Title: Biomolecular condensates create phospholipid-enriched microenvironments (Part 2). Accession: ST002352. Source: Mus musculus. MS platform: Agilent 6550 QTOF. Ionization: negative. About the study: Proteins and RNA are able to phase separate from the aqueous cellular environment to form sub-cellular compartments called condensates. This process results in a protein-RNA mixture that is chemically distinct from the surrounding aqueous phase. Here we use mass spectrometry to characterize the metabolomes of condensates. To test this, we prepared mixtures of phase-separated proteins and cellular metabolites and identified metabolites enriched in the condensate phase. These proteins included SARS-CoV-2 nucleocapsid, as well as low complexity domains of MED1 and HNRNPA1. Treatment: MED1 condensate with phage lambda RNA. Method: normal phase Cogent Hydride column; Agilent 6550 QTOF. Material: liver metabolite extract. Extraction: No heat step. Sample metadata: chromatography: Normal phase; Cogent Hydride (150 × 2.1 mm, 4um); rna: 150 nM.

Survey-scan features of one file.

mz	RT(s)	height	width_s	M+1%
605.015	59	1.8e4	44	-
645.021	59	1.7e4	45	-
541.007	59	1.7e4	46	-
593.018	59	1.7e4	45	-
617.015	59	1.7e4	46	-
573.013	59	1.7e4	22	-
649.016	59	1.7e4	6	-
509.003	59	1.7e4	5	-
595.018	59	1.7e4	45	-
669.024	59	1.7e4	45	-
545.016	59	1.7e4	46	-
627.020	59	1.7e4	45	-
637.019	59	1.7e4	47	-
623.014	59	1.6e4	47	-
609.017	59	1.6e4	45	-
589.018	59	1.6e4	45	-
565.015	59	1.6e4	46	-
677.023	59	1.6e4	45	-
643.019	59	1.6e4	45	-
569.015	59	1.6e4	47	-
695.022	59	1.6e4	45	-
719.022	59	1.6e4	45	-
659.028	59	1.6e4	17	-
577.017	59	1.6e4	45	-
497.012	59	1.6e4	45	-
629.017	59	1.6e4	47	-
559.011	59	1.6e4	45	-
679.021	59	1.6e4	47	-
561.016	59	1.6e4	45	-
673.020	59	1.6e4	45	-
591.012	59	1.6e4	45	-
477.002	59	1.5e4	8	-
575.018	59	1.5e4	45	-
641.017	59	1.5e4	47	-
527.010	59	1.5e4	43	-
647.020	59	1.5e4	47	-
401.010	59	1.5e4	47	-
769.026	59	1.5e4	47	-
657.023	59	1.5e4	45	-
519.013	59	1.5e4	96	-
655.017	59	1.5e4	47	-
357.006	59	1.5e4	47	-
751.025	59	1.5e4	45	-
615.018	59	1.5e4	45	-
553.015	59	1.5e4	20	-
745.025	59	1.5e4	47	-
727.024	59	1.5e4	46	-
859.034	59	1.5e4	15	-
775.028	59	1.5e4	19	-
547.015	59	1.5e4	23	-
653.022	59	1.5e4	45	-
763.026	59	1.5e4	47	-
693.023	59	1.5e4	44	-
597.016	59	1.5e4	46	-
795.027	59	1.5e4	44	-
703.023	59	1.5e4	47	-
394.996	59	1.5e4	9	-
721.025	59	1.4e4	45	-
743.025	59	1.4e4	47	-
665.021	59	1.4e4	45	-
351.007	59	1.4e4	11	-
711.022	59	1.4e4	47	-
759.027	59	1.4e4	47	-
515.017	59	1.4e4	19	-
787.027	59	1.4e4	45	-
801.027	59	1.4e4	47	-
533.015	59	1.4e4	45	-
465.010	59	1.4e4	91	-
757.026	59	1.4e4	47	-
815.029	59	1.4e4	46	-
323.005	59	1.4e4	6	-
767.028	59	1.4e4	5	-
765.027	59	1.3e4	47	-
789.029	59	1.3e4	46	-
735.024	59	1.3e4	45	-
747.026	59	1.3e4	47	-
749.024	59	1.3e4	45	-
755.025	59	1.3e4	44	-
851.033	59	1.3e4	5	-
773.027	59	1.3e4	45	-
686.024	59	1.3e4	9	-
602.024	59	1.3e4	10	-
489.011	59	1.3e4	46	-
638.024	59	1.3e4	13	-
744.030	59	1.3e4	6	-
807.029	59	1.3e4	45	-
803.034	59	1.3e4	9	-
764.033	59	1.3e4	9	-
820.033	59	1.2e4	10	-
588.021	59	1.2e4	9	-
770.033	59	1.2e4	7	-
624.022	59	1.2e4	15	-
738.029	59	1.2e4	5	-
788.031	59	1.2e4	6	-
732.031	59	1.2e4	6	-
702.028	59	1.2e4	11	-
680.028	59	1.2e4	14	-
397.071	60	4.0e4	8	-
417.007	60	3.0e4	9	-
352.996	60	2.7e4	8	-
385.000	60	2.5e4	7	-
449.010	60	2.5e4	19	-
983.001	60	2.5e4	14	-
176.999	60	2.4e4	45	-
481.014	60	2.2e4	44	-
513.014	60	2.1e4	45	-
399.009	60	2.1e4	42	-
280.984	60	2.0e4	32	-
201.040	60	2.0e4	5	-
320.992	60	1.9e4	4	-
777.372	60	1.9e4	14	-
511.013	60	1.9e4	44	-
431.011	60	1.8e4	46	-
537.014	60	1.8e4	47	-
687.019	60	1.8e4	46	-
625.020	60	1.7e4	45	-
487.012	60	1.7e4	46	-
607.019	60	1.7e4	45	-
287.001	60	1.7e4	6	-
447.010	60	1.7e4	10	-
429.008	60	1.7e4	44	-
557.017	60	1.7e4	46	-
585.207	60	1.7e4	4	-
529.013	60	1.7e4	47	-
463.013	60	1.7e4	43	-
675.024	60	1.6e4	45	-
525.018	60	1.6e4	19	-
601.018	60	1.6e4	46	-
381.006	60	1.6e4	36	-
289.002	60	1.6e4	8	-
419.007	60	1.6e4	45	-
387.007	60	1.6e4	45	-
611.017	60	1.6e4	46	-
539.017	60	1.6e4	41	-
705.021	60	1.6e4	45	-
313.000	60	1.6e4	9	-
461.014	60	1.6e4	20	-
691.021	60	1.6e4	45	-
307.003	60	1.6e4	34	-
397.004	60	1.6e4	40	-
681.020	60	1.6e4	46	-
713.022	60	1.6e4	46	-
603.016	60	1.6e4	42	-
543.017	60	1.6e4	46	-
683.022	60	1.6e4	45	-
356.172	60	1.5e4	19	-
493.013	60	1.5e4	45	-
635.023	60	1.5e4	5	-
651.021	60	1.5e4	47	-
495.011	60	1.5e4	5	-
413.010	60	1.5e4	18	-
225.003	60	1.5e4	15	-
725.024	60	1.5e4	6	-
475.014	60	1.5e4	44	-
325.003	60	1.5e4	12	-
415.003	60	1.5e4	18	-
355.003	60	1.5e4	14	-
583.016	60	1.5e4	47	-
639.021	60	1.5e4	47	-
739.026	60	1.5e4	47	-
621.020	60	1.5e4	45	-
733.025	60	1.5e4	47	-
451.012	60	1.4e4	19	-
707.025	60	1.4e4	47	-
571.016	60	1.4e4	45	-
715.025	60	1.4e4	46	-
411.012	60	1.4e4	15	-
783.029	60	1.4e4	19	-
439.009	60	1.4e4	19	-
443.012	60	1.4e4	23	-
777.028	60	1.4e4	21	-
827.033	60	1.4e4	4	-
501.013	60	1.4e4	45	-
712.027	60	1.4e4	16	-
771.028	60	1.4e4	48	-
717.022	60	1.4e4	47	-
682.027	60	1.4e4	16	-
671.024	60	1.4e4	45	-
421.008	60	1.4e4	12	-
761.025	60	1.3e4	47	-
797.030	60	1.3e4	4	-
781.026	60	1.3e4	47	-
741.026	60	1.3e4	47	-
445.006	60	1.3e4	5	-
507.015	60	1.3e4	44	-
753.027	60	1.3e4	46	-
809.030	60	1.3e4	44	-
825.029	60	1.3e4	4	-
516.019	60	1.3e4	18	-
821.032	60	1.3e4	4	-
813.028	60	1.3e4	47	-
724.028	60	1.3e4	12	-
805.028	60	1.3e4	46	-
498.018	60	1.3e4	22	-
799.028	60	1.3e4	48	-
833.029	60	1.3e4	48	-
785.029	60	1.2e4	28	-
835.032	60	1.2e4	6	-
580.020	60	1.2e4	8	-
676.030	60	1.2e4	17	-
596.023	60	1.2e4	7	-
384.014	60	1.2e4	21	-
538.018	60	1.2e4	10	-
692.024	60	1.2e4	10	-
618.023	60	1.2e4	5	-
782.033	60	1.2e4	6	-
169.018	61	4.5e4	14	-
259.001	61	3.1e4	7	-
245.987	61	2.5e4	15	-
165.020	61	2.4e4	16	-
92.996	61	2.0e4	43	-
255.089	61	1.9e4	9	-
204.993	61	1.9e4	46	-
567.298	61	1.8e4	13	-
656.033	61	1.7e4	19	-
339.011	61	1.6e4	39	-
483.151	61	1.5e4	5	-
312.010	61	1.5e4	17	-
483.013	61	1.4e4	45	-
562.021	61	1.3e4	9	-
218.988	62	4.8e4	45	-
78.919	62	4.6e4	11	-
235.954	62	3.4e4	21	-
241.073	62	2.9e4	7	-
374.050	62	2.6e4	15	-
157.956	62	2.4e4	11	-
302.995	62	2.4e4	11	-
285.002	62	2.2e4	25	-
142.994	62	2.1e4	9	-
211.028	62	2.0e4	12	-
183.034	62	1.9e4	10	-
662.035	62	1.6e4	17	-
685.019	62	1.6e4	46	-
213.043	62	1.5e4	9	-
360.002	62	1.4e4	19	-
305.003	62	1.4e4	4	-
400.016	62	1.4e4	7	-
688.027	62	1.3e4	20	-
310.001	62	1.3e4	7	-
319.001	62	1.3e4	6	-
598.023	62	1.3e4	6	-
708.031	62	1.2e4	15	-
700.027	62	1.2e4	20	-
361.996	63	4.6e4	6	-
117.929	63	4.1e4	9	-
310.902	63	3.9e4	4	-
140.986	63	3.7e4	14	-
270.983	63	3.7e4	18	-
234.922	63	2.8e4	4	-
216.854	63	2.7e4	4	-
463.101	63	2.2e4	15	-
443.920	63	2.1e4	7	-
433.069	63	2.1e4	19	-
389.010	63	1.9e4	8	-
363.007	63	1.9e4	10	-
114.934	63	1.7e4	5	-
499.102	63	1.7e4	15	-
297.005	63	1.7e4	16	-
190.999	63	1.7e4	12	-
416.003	63	1.6e4	7	-
139.003	63	1.4e4	6	-
292.009	63	1.4e4	11	-
201.022	63	1.4e4	8	-
405.021	64	4.1e4	10	41
100.934	64	3.4e4	24	-
132.923	64	2.5e4	24	-
653.300	64	2.5e4	4	-
185.014	64	2.5e4	13	-
309.103	64	2.3e4	12	-
607.131	64	2.3e4	10	-
200.004	64	2.1e4	14	-
195.906	64	2.0e4	6	-
1036.004	64	1.9e4	15	-
334.063	64	1.7e4	14	-
674.033	64	1.6e4	18	-
560.229	64	1.4e4	5	-
374.010	64	1.3e4	18	-
275.006	64	1.3e4	11	-
694.028	64	1.2e4	18	-
329.036	65	3.0e4	8	-
501.179	65	3.0e4	6	-
363.181	65	2.7e4	11	-
696.024	65	2.6e4	14	66
234.996	65	2.3e4	19	-
349.096	65	2.2e4	9	-
347.004	65	2.2e4	45	-
300.995	65	2.1e4	8	-
515.195	65	2.0e4	5	-
324.010	65	1.6e4	6	-
699.020	65	1.6e4	45	-
216.985	65	1.4e4	10	-
379.177	65	1.4e4	6	-
337.010	65	1.3e4	12	-
361.011	65	1.2e4	12	-
234.005	66	2.0e4	25	-
202.998	66	1.8e4	19	-
828.316	66	1.8e4	5	-
634.048	66	1.5e4	12	-
725.022	66	1.3e4	13	-
645.085	66	1.3e4	8	-
189.003	67	3.7e4	10	-
94.995	67	3.5e4	12	-
231.995	67	2.2e4	12	-
135.971	67	1.8e4	24	-
161.010	67	1.4e4	5	-
825.028	67	1.2e4	38	-
117.019	68	3.8e4	13	-
89.025	68	2.8e4	15	-
851.030	68	1.2e4	24	-
375.007	68	1.2e4	11	-
594.022	68	1.1e4	12	-
841.033	68	1.1e4	4	-
313.065	69	1.9e4	10	-
126.905	69	1.8e4	20	-
335.008	69	1.3e4	9	-
829.030	69	1.3e4	44	-
234.027	69	1.2e4	9	-
847.031	69	1.2e4	5	-
343.004	70	2.1e4	46	-
508.047	70	2.1e4	12	-
348.016	70	2.0e4	10	-
817.502	70	1.7e4	5	-
819.517	70	1.5e4	5	-
270.002	70	1.4e4	16	-
799.130	70	1.3e4	9	-
363.008	70	1.3e4	33	-
263.002	70	1.2e4	4	-
857.032	70	1.1e4	15	-
811.028	70	1.1e4	35	-
861.034	70	1.1e4	4	-
200.991	71	2.6e4	14	-
422.229	71	2.4e4	5	-
122.976	71	2.3e4	11	-
790.379	71	1.8e4	7	-
391.093	71	1.8e4	9	-
340.043	71	1.8e4	16	-
217.021	71	1.5e4	11	-
229.000	71	1.5e4	13	-
821.030	71	1.4e4	36	-
729.024	71	1.4e4	48	-
827.030	71	1.3e4	38	-
791.029	71	1.2e4	39	-
235.998	71	1.2e4	15	-
877.036	71	1.1e4	9	-
435.083	72	4.3e4	12	29
173.057	72	2.6e4	10	-
183.004	72	2.2e4	7	-
419.078	72	1.9e4	14	-
373.083	72	1.9e4	13	-
426.997	72	1.8e4	8	-
649.070	72	1.5e4	8	-
247.094	72	1.5e4	8	-
351.047	72	1.5e4	6	-
487.237	72	1.4e4	7	-
254.007	72	1.3e4	17	-
466.016	72	1.2e4	10	-
839.032	72	1.2e4	18	-
845.032	72	1.1e4	9	-
863.030	72	1.1e4	14	-
246.994	73	4.7e4	12	-
218.079	73	3.2e4	12	-
431.088	73	2.9e4	13	-
416.088	73	2.1e4	10	-
330.162	73	1.9e4	13	-
351.013	73	1.7e4	16	-
222.950	73	1.7e4	8	-
174.042	73	1.5e4	8	-
355.008	73	1.3e4	8	-
797.028	73	1.2e4	38	-
803.029	73	1.2e4	6	-
564.021	73	1.2e4	11	-
853.034	73	1.1e4	7	-
835.031	73	1.1e4	5	-
883.034	73	1.1e4	10	-
823.029	73	1.1e4	18	-
328.169	74	2.9e4	33	-
273.073	74	2.0e4	34	-
599.552	74	1.8e4	30	-
571.520	74	1.8e4	29	-
585.536	74	1.7e4	14	-
627.583	74	1.7e4	4	-
543.489	74	1.6e4	29	-
300.010	74	1.6e4	21	-
641.599	74	1.6e4	4	-
655.614	74	1.5e4	4	-
669.630	74	1.4e4	4	-
501.443	74	1.3e4	5	-
767.025	74	1.2e4	37	-
1073.763	75	4.2e4	8	69
1087.778	75	3.0e4	10	63
1059.747	75	2.4e4	6	-
613.568	75	1.8e4	30	-
557.505	75	1.8e4	31	-
211.932	75	1.5e4	5	-
389.004	75	1.2e4	12	-
989.704	76	4.7e4	5	60
975.689	76	4.0e4	5	-
1101.793	76	4.0e4	11	74
947.658	76	3.6e4	5	-
933.643	76	3.4e4	5	-
